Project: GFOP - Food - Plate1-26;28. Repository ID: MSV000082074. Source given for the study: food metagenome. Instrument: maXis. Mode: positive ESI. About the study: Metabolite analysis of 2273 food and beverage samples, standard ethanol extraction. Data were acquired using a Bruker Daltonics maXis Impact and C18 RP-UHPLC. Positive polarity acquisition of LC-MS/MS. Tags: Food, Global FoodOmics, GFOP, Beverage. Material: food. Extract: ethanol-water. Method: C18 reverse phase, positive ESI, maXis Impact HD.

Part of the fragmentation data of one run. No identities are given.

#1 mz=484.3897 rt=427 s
```text
85.1030;66
89.0612;103
98.9862;70
133.0876;126
155.0117;101
173.0232;51
177.1131;47
313.2771;1000
314.2812;190
419.1842;51
```

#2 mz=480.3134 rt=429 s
```text
97.1032;20
98.9866;20
135.1184;38
155.0132;36
265.2558;40
308.2976;168
309.3008;45
339.2929;1000
340.2963;254
341.2997;23
```

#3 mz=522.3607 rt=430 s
```text
86.0983;33
104.1087;202
125.0014;48
184.0754;1000
185.0790;57
258.1125;29
339.2922;45
504.3507;44
522.3610;242
```

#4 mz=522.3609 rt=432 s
```text
86.0981;38
104.1086;212
125.0014;63
184.0754;1000
185.0785;60
258.1128;31
339.2932;44
504.3508;46
522.3611;208
```

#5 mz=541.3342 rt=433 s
```text
86.0988;45
104.1080;292
146.9809;204
184.0741;46
339.2930;248
485.2686;1000
486.2765;277
487.2713;37
511.8214;36
539.3210;238
```

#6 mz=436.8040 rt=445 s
```text
89.0610;1000
124.0823;179
133.0845;817
177.1132;586
221.1360;164
251.0812;141
289.1650;252
333.1913;392
375.2075;144
```

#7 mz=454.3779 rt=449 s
```text
85.1026;130
89.0613;818
133.0874;1000
134.0900;87
155.1812;148
177.1139;335
199.2084;152
243.2325;79
283.1779;314
437.3512;228
```

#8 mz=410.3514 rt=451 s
```text
85.1027;280
89.0612;1000
107.0732;66
133.0880;896
151.0995;99
155.1811;126
177.1138;214
195.1256;149
239.1508;370
393.3322;106
```

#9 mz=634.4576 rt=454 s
```text
89.0611;425
121.0670;252
133.0868;744
165.0933;287
177.1131;339
247.2088;794
291.2335;1000
617.4298;234
618.4308;161
634.4566;391
```

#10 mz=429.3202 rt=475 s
```text
85.1025;43
121.0635;65
429.3200;1000
```

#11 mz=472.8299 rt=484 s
```text
87.0461;178
89.0599;1000
102.0679;262
133.0857;938
144.0802;271
146.0938;202
177.1125;765
221.1342;172
333.1891;281
377.2127;337
```

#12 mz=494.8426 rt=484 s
```text
89.0601;743
102.0690;324
133.0860;1000
144.0796;182
166.0921;225
177.1123;784
184.0748;314
221.1350;230
289.1508;187
421.2323;187
```

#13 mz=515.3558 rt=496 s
```text
251.0501;42
269.2481;15
307.1072;150
308.1116;37
363.1743;241
364.1740;43
419.2376;35
420.2460;16
475.2948;20
515.3567;1000
```

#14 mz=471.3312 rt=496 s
```text
147.1105;29
251.0474;924
252.0495;67
307.1097;1000
308.1131;82
363.1724;934
364.1765;62
419.2355;45
471.3300;479
```

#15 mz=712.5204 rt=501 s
```text
89.0616;28
133.0858;103
177.1129;29
281.2480;1000
282.2518;219
325.2722;24
365.1080;51
367.2461;178
368.2487;29
712.5186;35
```

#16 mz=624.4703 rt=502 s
```text
133.0868;23
281.2491;577
282.2523;127
283.2610;27
393.9726;23
475.9947;24
477.9914;44
540.0079;105
558.0197;38
622.0312;1000
```

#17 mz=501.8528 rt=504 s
```text
89.0617;756
124.0797;264
133.0870;1000
177.1145;433
307.2690;213
333.1838;289
365.1075;203
377.2183;533
498.3549;224
499.3554;640
```

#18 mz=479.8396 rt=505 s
```text
85.1045;292
89.0619;806
124.0810;164
133.0865;1000
177.1137;737
221.1420;165
289.1638;210
333.1957;347
365.1057;351
377.2152;287
```

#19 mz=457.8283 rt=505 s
```text
89.0612;948
133.0853;1000
144.0792;454
177.1131;666
221.1419;334
279.0417;214
333.1906;392
375.2071;376
377.2215;292
455.3249;568
```

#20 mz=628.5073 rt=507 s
```text
89.0617;419
133.0876;1000
177.1155;454
221.1401;127
281.2504;199
282.2569;248
371.2278;66
415.2588;454
416.2617;93
628.5046;109
```

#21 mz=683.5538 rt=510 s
```text
133.0890;100
147.1039;98
184.0739;213
185.0807;105
242.1434;93
269.2515;313
353.2707;822
354.2731;129
495.4121;1000
496.4178;443
```

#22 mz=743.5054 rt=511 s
```text
133.0887;13
283.2695;8
307.2687;39
308.2719;42
309.2755;21
599.5146;12
600.5179;7
740.5565;5
743.5046;1000
```

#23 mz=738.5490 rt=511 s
```text
89.0619;39
133.0889;85
177.1158;33
307.2690;1000
308.2729;224
309.2751;23
351.2960;26
379.2893;26
721.5228;26
738.5496;45
```

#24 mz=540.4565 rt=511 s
```text
89.0618;653
133.0889;1000
177.1151;448
195.0908;108
239.1508;109
283.1839;99
283.2680;136
327.2090;599
328.2139;153
365.1046;168
```

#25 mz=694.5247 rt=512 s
```text
89.0623;30
133.0893;71
177.1165;24
307.2702;1000
308.2731;231
309.2756;21
694.5238;25
```

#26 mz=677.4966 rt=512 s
```text
89.0626;48
133.0898;43
177.1158;23
184.0770;355
185.0804;18
283.2701;47
307.2703;871
308.2733;189
677.4961;1000
```

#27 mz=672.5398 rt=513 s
```text
89.0617;356
133.0894;749
147.1043;121
177.1168;537
184.0760;391
283.2700;389
307.2722;1000
655.5154;138
656.5131;98
669.4298;106
```

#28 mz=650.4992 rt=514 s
```text
89.0626;23
133.0898;49
307.2712;1000
308.2745;221
309.2775;28
```

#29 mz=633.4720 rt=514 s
```text
89.0636;51
133.0903;55
177.1176;39
184.0768;54
283.2704;94
307.2717;1000
308.2741;240
309.2816;30
631.4516;54
633.4700;906
```

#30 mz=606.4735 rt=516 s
```text
89.0621;29
133.0900;48
184.0780;29
283.2715;28
307.2718;1000
308.2741;223
309.2783;25
```

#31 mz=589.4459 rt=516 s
```text
89.0630;84
133.0907;93
283.2715;243
284.2729;109
307.2720;697
308.2711;149
309.2857;55
587.4361;54
587.5676;142
589.4442;1000
```

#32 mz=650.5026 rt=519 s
```text
89.0633;40
133.0899;59
177.1184;24
184.0783;24
307.2716;1000
308.2748;221
309.2835;57
646.9092;142
647.4119;95
647.9138;30
```

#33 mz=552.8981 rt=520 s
```text
89.0626;548
102.0715;122
133.0896;1000
144.0805;481
166.0935;198
177.1178;405
188.1083;233
333.1961;164
377.2204;229
525.3008;120
```

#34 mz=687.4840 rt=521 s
```text
133.0906;59
177.1151;41
184.0783;473
185.0821;22
295.2714;43
296.2734;43
297.2769;23
309.2857;53
337.2827;25
687.4827;1000
```

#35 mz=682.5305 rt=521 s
```text
89.0638;69
133.0914;101
147.1066;40
177.1186;73
184.0787;607
185.0835;146
295.2719;1000
296.2752;143
309.2831;49
679.4468;87
```

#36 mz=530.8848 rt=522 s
```text
89.0631;705
102.0712;169
119.0885;295
133.0893;1000
144.0814;378
166.0937;226
177.1177;715
221.1412;131
333.1945;244
377.2276;234
```

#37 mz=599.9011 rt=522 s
```text
89.0618;54
133.0887;107
177.1174;35
295.2737;35
296.2788;41
297.2746;41
309.2879;1000
310.2899;222
365.1172;54
393.2191;44
```

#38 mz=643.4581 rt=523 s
```text
89.0618;44
133.0898;94
177.1191;53
295.2737;46
296.2737;58
309.2874;347
310.2935;68
311.2997;73
312.3049;41
643.4568;1000
```

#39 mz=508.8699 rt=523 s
```text
89.0631;806
133.0906;1000
144.0806;281
166.0959;441
177.1176;846
221.1437;227
333.1959;244
377.2252;290
421.2504;150
481.2742;184
```

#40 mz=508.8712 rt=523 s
```text
89.0629;532
124.0838;154
133.0903;1000
144.0794;224
166.0966;141
177.1171;468
295.2717;164
333.1943;391
377.2230;287
507.2955;168
```

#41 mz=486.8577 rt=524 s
```text
89.0632;341
102.0706;191
133.0906;1000
144.0792;222
166.0930;175
177.1167;724
333.1962;252
377.2296;206
421.2476;194
481.2764;328
```

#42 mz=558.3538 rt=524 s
```text
109.1040;17
133.0902;24
309.2873;357
310.2895;87
311.2921;15
349.1948;13
435.2323;14
555.4023;671
556.4052;306
558.3521;1000
```

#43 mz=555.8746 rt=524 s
```text
87.0489;30
95.0880;32
121.1040;23
133.0880;74
135.1207;45
265.2606;63
309.2874;1000
310.2908;204
311.2888;25
391.2057;28
```

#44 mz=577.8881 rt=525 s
```text
89.0619;27
133.0919;85
144.0794;33
166.0951;31
177.1166;60
265.2590;37
295.2706;63
309.2868;1000
310.2916;198
393.2214;29
```

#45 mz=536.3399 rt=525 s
```text
121.1043;18
135.1220;18
195.0924;29
295.2735;48
309.2408;24
309.2871;469
310.2904;133
365.1171;20
435.2328;18
536.3391;1000
```

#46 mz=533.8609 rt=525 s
```text
89.0627;43
99.0459;39
133.0866;41
135.1206;41
195.0920;81
265.2582;40
295.2701;52
309.2864;1000
310.2896;206
365.1137;38
```

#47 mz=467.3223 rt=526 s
```text
89.0647;51
133.0894;79
144.0798;74
177.1152;112
184.0738;39
333.1949;48
377.2254;47
464.3116;91
465.3195;45
467.3226;1000
```

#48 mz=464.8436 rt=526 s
```text
89.0629;1000
133.0912;820
177.1195;654
295.2722;494
```

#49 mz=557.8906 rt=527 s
```text
89.0629;51
133.0900;79
135.1192;35
144.0806;34
177.1173;40
309.2881;1000
310.2909;232
311.2941;38
393.2186;32
555.4067;34
```

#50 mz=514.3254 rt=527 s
```text
133.0861;81
265.2551;60
309.2874;1000
310.2911;191
311.2942;42
365.1172;40
511.3454;50
511.3828;47
512.3723;52
514.3253;613
```

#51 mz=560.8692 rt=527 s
```text
89.0630;39
144.0798;37
307.2690;37
309.2878;798
310.2915;159
349.1897;30
365.1181;32
393.2196;31
558.3519;36
560.8689;1000
```

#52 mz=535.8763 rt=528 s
```text
89.0624;45
121.1042;30
133.0894;87
177.1187;62
265.2608;44
309.2872;1000
310.2901;225
311.2952;41
393.2212;31
437.2486;30
```

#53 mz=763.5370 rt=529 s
```text
89.0625;7
133.0895;11
283.2697;44
284.2736;39
285.2770;16
311.3029;26
312.3085;6
625.5357;19
626.5369;9
763.5375;1000
```

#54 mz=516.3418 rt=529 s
```text
89.0639;24
95.0888;28
133.0895;41
135.1206;32
309.2874;543
310.2900;145
311.2961;21
349.1906;25
393.2195;26
516.3407;1000
```

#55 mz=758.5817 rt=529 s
```text
89.0623;41
133.0902;89
177.1174;52
184.0795;23
283.2714;1000
284.2741;197
285.2786;26
311.3037;33
741.5575;20
758.5832;51
```

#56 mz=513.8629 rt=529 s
```text
89.0640;33
95.0891;39
109.1047;36
133.0902;61
135.1190;34
177.1166;35
265.2598;48
309.2874;1000
310.2917;220
393.2176;38
```

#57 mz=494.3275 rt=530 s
```text
121.1042;25
133.0896;27
265.2620;30
309.2870;388
310.2932;106
481.2739;20
491.3210;24
491.8232;22
492.3236;16
494.3264;1000
```

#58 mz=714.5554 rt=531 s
```text
89.0626;45
133.0901;111
177.1174;47
283.2708;1000
284.2743;200
285.2785;26
311.3032;124
312.3056;25
714.5538;31
```

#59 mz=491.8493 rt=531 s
```text
81.0742;35
89.0620;38
95.0876;39
265.2466;35
266.2663;34
309.2868;1000
310.2889;257
365.1171;39
365.1624;49
393.2214;52
```

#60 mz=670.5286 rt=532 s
```text
89.0631;25
133.0898;70
177.1169;26
283.2706;1000
284.2745;202
311.3030;44
670.5281;21
```

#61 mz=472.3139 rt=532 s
```text
89.0622;63
161.0686;99
196.0922;89
218.1042;118
309.2871;597
310.2862;79
311.2962;96
469.2964;197
469.8160;119
472.3148;1000
```

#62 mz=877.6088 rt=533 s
```text
89.0628;7
133.0905;13
309.2873;89
310.2903;83
311.2945;17
873.6533;11
874.6577;8
877.6080;1000
```

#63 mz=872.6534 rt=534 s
```text
89.0625;38
133.0894;109
177.1167;54
309.2872;1000
310.2904;219
311.2948;26
335.3029;21
353.3151;33
855.6249;29
872.6516;120
```

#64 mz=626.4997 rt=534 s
```text
133.0891;76
184.0779;308
185.0810;54
283.2709;716
284.2730;167
311.3022;42
541.0250;103
559.0322;40
623.0480;1000
624.0496;256
```

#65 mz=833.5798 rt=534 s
```text
133.0901;9
309.2873;82
310.2906;75
311.2942;17
829.6323;6
830.6324;9
833.5812;1000
```

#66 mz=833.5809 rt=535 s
```text
133.0892;13
309.2871;92
310.2906;84
311.2933;21
829.6287;6
830.6292;8
833.5803;1000
```

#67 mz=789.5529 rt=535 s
```text
133.0901;6
309.2868;63
310.2902;66
311.2939;20
786.6036;6
789.5532;1000
```

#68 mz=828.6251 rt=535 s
```text
89.0627;35
133.0891;86
177.1170;40
309.2870;1000
310.2903;212
311.2930;26
353.3137;29
811.5967;26
828.6235;82
```

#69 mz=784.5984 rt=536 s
```text
89.0629;26
133.0895;78
177.1168;38
309.2870;1000
310.2905;211
311.2934;26
353.3137;24
767.5702;29
784.5978;76
```

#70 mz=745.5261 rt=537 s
```text
309.2867;38
310.2905;44
311.2939;16
745.5261;1000
```

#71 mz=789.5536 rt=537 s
```text
133.0901;7
184.0780;11
309.2869;60
310.2906;62
311.2940;19
786.5991;5
789.5533;1000
```

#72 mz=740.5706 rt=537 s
```text
89.0627;25
133.0896;68
177.1170;30
309.2871;1000
310.2904;221
311.2935;23
353.3144;21
723.5431;26
740.5709;48
```

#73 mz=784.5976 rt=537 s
```text
89.0626;31
133.0890;85
177.1171;28
184.0781;35
309.2872;1000
310.2905;211
311.2935;23
353.3137;24
767.5720;22
784.5962;47
```

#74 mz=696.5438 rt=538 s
```text
89.0631;20
133.0899;54
177.1172;21
309.2874;1000
310.2907;230
311.2937;24
679.5175;23
696.5440;28
```

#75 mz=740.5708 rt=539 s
```text
89.0627;30
133.0899;65
177.1176;31
309.2872;1000
310.2900;218
311.2932;24
365.1135;37
599.5179;47
600.5219;23
740.5710;32
```

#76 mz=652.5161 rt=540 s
```text
133.0897;38
309.2872;1000
310.2906;217
311.2938;23
```

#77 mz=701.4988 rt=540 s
```text
125.0029;9
184.0785;427
185.0830;21
309.2865;28
310.2905;31
311.2941;20
701.4990;1000
```

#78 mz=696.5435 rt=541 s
```text
89.0629;21
133.0896;58
177.1176;24
309.2870;1000
310.2914;248
311.2939;24
```

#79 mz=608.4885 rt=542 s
```text
133.0897;25
309.2870;1000
310.2902;223
311.2932;23
```

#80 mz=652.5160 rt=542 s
```text
133.0888;48
177.1171;21
184.0778;98
309.2875;1000
310.2904;227
311.2921;24
```

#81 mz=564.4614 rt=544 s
```text
133.0886;21
309.2870;1000
310.2907;232
311.2928;26
```

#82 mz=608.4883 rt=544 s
```text
89.0617;26
133.0882;33
177.1181;28
309.2862;1000
310.2907;255
311.2929;37
365.1127;30
```

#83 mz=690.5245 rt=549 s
```text
133.0894;44
184.0784;685
265.2565;60
308.3090;34
311.2976;77
338.2863;39
339.2987;34
549.5012;1000
550.5018;354
551.5088;104
```

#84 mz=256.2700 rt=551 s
```text
70.0693;53
83.0887;41
84.0849;148
98.0985;55
238.2578;207
239.2616;79
256.2696;1000
```

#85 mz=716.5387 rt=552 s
```text
89.0623;41
133.0900;40
184.0780;104
237.2283;59
265.2591;61
280.2738;55
339.3000;39
575.5170;1000
576.5206;428
577.5312;109
```

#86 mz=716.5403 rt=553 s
```text
121.1044;43
133.0893;70
184.0780;105
237.2277;61
265.2621;82
311.2648;45
575.5178;1000
576.5201;513
577.5251;104
714.5054;49
```

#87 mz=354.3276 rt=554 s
```text
82.0678;50
86.1014;62
125.0023;285
184.0790;1000
185.0832;71
264.2313;44
264.2749;674
265.2745;112
```

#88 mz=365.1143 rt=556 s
```text
123.1206;46
133.1044;66
145.1046;168
147.1198;53
149.0233;46
159.1227;88
173.1372;43
213.1690;51
347.0961;42
365.1145;1000
```

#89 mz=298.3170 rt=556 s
```text
102.0975;45
256.2706;127
257.2689;37
298.3183;1000
```

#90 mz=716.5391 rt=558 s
```text
95.0883;31
121.1039;34
133.0896;37
135.1207;49
184.0775;46
237.2309;40
265.2579;51
575.5168;1000
576.5195;459
577.5250;104
```

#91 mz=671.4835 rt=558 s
```text
89.0624;40
101.0631;26
129.0939;39
133.0906;42
147.1019;25
177.1132;32
184.0792;101
365.1118;46
575.5200;41
671.4841;1000
```

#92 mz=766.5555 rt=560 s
```text
89.0632;123
133.0892;168
177.1172;101
184.0773;209
311.3022;103
339.2979;175
365.1182;80
625.5322;1000
626.5352;378
627.5397;109
```

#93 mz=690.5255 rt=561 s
```text
89.0632;42
95.0872;46
133.0888;115
147.1059;43
184.0774;1000
185.0783;44
280.2742;41
549.5006;713
550.5038;361
551.5079;86
```

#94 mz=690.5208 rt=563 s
```text
103.0792;37
133.0886;49
177.1167;30
184.0777;1000
185.0792;40
309.2858;35
311.3062;30
549.5003;574
550.5017;275
551.5050;44
```

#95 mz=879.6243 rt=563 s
```text
89.0617;73
133.0898;132
177.1162;84
184.0778;209
283.0223;64
311.3026;91
577.5240;114
603.5536;64
876.6121;80
879.6227;1000
```

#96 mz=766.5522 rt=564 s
```text
89.0624;203
133.0896;305
147.1079;105
177.1155;103
184.0754;100
311.3039;165
339.2993;117
365.1130;124
625.5335;1000
626.5369;501
```

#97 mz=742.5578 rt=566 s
```text
133.0881;72
263.2420;44
265.2572;43
311.3010;560
312.3047;154
599.5159;81
601.5318;1000
602.5357;409
603.5375;112
739.5233;47
```

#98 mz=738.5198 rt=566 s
```text
133.0899;86
164.0114;143
311.3008;491
312.3057;96
575.5162;113
597.5012;84
601.5321;1000
602.5358;285
695.4740;86
738.5169;126
```

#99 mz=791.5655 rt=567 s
```text
89.0626;185
133.0887;257
147.1041;103
177.1168;131
184.0778;1000
651.5485;488
652.5495;257
788.5423;163
789.5223;97
791.5667;389
```

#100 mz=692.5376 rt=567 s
```text
89.0614;37
133.0879;43
147.1016;28
177.1161;37
184.0778;1000
185.0825;63
311.2997;70
549.4992;433
550.5015;186
692.5280;48
```

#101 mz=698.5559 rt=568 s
```text
125.0019;34
133.0884;38
177.1162;39
184.0778;1000
311.3015;586
312.3049;145
313.3103;21
```

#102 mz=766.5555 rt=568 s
```text
133.0896;164
164.0116;296
341.3167;141
365.1132;163
601.5285;244
623.5139;271
625.5320;1000
626.5305;315
721.4902;191
764.5289;346
```

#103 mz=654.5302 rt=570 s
```text
89.0623;24
133.0880;75
177.1159;22
311.3014;1000
312.3058;238
```

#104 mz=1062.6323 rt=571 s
```text
152.0750;41
220.0417;175
250.0517;42
466.1396;58
597.5004;1000
598.5030;440
599.5053;104
816.5321;156
817.5380;98
1062.6337;57
```

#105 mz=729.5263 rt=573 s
```text
89.0619;85
133.0892;97
147.1047;61
177.1152;59
184.0779;455
185.0798;46
338.3220;33
573.5115;51
667.5004;36
729.5264;1000
```

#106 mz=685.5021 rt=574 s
```text
89.0621;42
133.0899;99
147.1060;41
177.1180;36
184.0769;82
191.1301;25
337.2799;45
338.3271;35
549.4987;75
685.5008;1000
```

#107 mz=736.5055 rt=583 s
```text
89.0645;84
121.1031;88
133.0896;149
147.1052;90
184.0753;82
595.4830;854
596.4879;363
597.4904;153
599.5168;83
601.5304;1000
```

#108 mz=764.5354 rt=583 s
```text
120.9683;418
133.0890;401
164.0129;1000
184.0782;379
601.5333;425
623.5139;651
624.5170;401
625.5311;803
721.4918;481
764.5336;1000
```

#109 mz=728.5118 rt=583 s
```text
89.0634;160
133.0881;239
147.1050;119
177.1139;134
184.0776;1000
361.2785;66
417.2525;65
542.4993;117
666.4944;106
728.5131;745
```

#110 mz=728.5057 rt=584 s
```text
89.0620;101
133.0892;186
147.1061;167
177.1173;112
184.0778;1000
365.1124;118
542.5040;113
589.4954;89
666.4955;102
728.5158;759
```

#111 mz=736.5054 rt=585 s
```text
89.0619;135
133.0881;192
147.1054;147
164.0125;147
177.1174;170
575.5165;150
595.4849;155
596.4872;98
597.4991;147
601.5322;1000
```

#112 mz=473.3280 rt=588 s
```text
249.0740;169
250.0753;32
305.1369;608
306.1404;83
361.2006;1000
362.2057;241
417.2612;259
418.2682;84
473.3310;39
```

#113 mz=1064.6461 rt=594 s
```text
220.0410;156
250.0524;41
448.1310;43
466.1414;76
599.5149;1000
600.5191;397
601.5224;90
818.5469;191
819.5529;85
1064.6454;74
```

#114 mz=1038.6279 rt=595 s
```text
152.0719;56
220.0404;167
448.1275;57
466.1468;72
573.4991;1000
574.5025;399
575.5015;73
792.5317;172
793.5345;115
1038.6343;59
```

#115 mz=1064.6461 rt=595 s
```text
152.0737;49
220.0410;155
250.0524;43
466.1410;81
599.5153;1000
600.5176;388
601.5213;95
818.5467;159
819.5524;84
1064.6472;63
```

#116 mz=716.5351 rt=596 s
```text
184.0765;294
250.2582;108
262.2578;1000
263.2610;188
280.2688;135
516.4879;272
534.4985;205
535.5039;91
575.5144;509
576.5175;247
```

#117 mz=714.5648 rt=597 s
```text
184.0770;271
250.2576;106
262.2580;1000
263.2616;190
280.2697;168
516.4900;205
517.4892;72
534.4978;162
575.5146;521
576.5168;176
```

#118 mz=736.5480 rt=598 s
```text
89.0628;163
133.0887;290
177.1150;111
184.0747;101
191.1309;109
575.5145;97
597.4996;99
601.5306;1000
619.4808;105
736.5464;600
```
